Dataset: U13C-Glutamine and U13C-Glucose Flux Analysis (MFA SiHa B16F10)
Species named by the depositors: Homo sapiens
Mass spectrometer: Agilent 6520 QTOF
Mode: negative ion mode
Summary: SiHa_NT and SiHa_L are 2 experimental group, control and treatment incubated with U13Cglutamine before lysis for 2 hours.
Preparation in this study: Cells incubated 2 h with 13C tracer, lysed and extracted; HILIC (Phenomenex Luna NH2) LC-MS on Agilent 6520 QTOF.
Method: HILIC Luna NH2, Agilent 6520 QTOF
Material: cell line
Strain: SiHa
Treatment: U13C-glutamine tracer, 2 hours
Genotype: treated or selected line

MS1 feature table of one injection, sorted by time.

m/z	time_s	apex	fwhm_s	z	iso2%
795.881	1273	1.1e3	27	-	-
463.977	1274	2.5e3	28	-	-
644.926	1274	1.2e3	22	-	-
544.848	1275	2.5e3	39	-	-
623.823	1275	1.9e3	198	-	-
513.970	1275	1.4e3	25	-	-
598.825	1275	1.3e3	29	-	-
755.862	1275	1.2e3	23	-	-
864.747	1275	1.0e3	22	-	-
252.925	1276	2.0e3	39	-	-
345.015	1276	1.3e3	64	-	-
272.936	1276	1.2e3	9	-	-
591.951	1276	1.1e3	18	-	-
312.987	1277	2.3e3	7	-	-
193.058	1277	1.4e3	33	-	-
561.839	1277	1.3e3	7	-	-
621.916	1277	1.1e3	12	-	-
379.909	1278	3.0e3	49	-	-
604.815	1278	1.8e3	32	-	-
330.997	1278	1.4e3	9	-	-
484.881	1278	1.4e3	26	-	-
545.846	1278	1.1e3	30	-	-
595.816	1279	2.1e3	17	-	-
717.909	1279	1.9e3	22	1	-
699.887	1279	1.6e3	22	-	-
254.957	1279	1.5e3	36	-	-
739.898	1279	1.2e3	25	-	-
588.935	1279	1.2e3	25	-	-
645.922	1279	1.0e3	22	-	-
381.906	1280	1.5e3	60	-	-
721.900	1280	1.2e3	26	-	-
236.909	1280	9.8e2	9	-	-
276.927	1281	1.4e3	24	-	-
193.053	1281	1.3e3	17	-	-
804.775	1281	1.2e3	40	-	-
699.797	1282	2.0e3	8	-	-
314.888	1282	1.4e3	12	-	-
538.944	1282	1.3e3	140	-	-
786.765	1282	1.1e3	41	-	-
399.864	1283	2.9e3	35	-	-
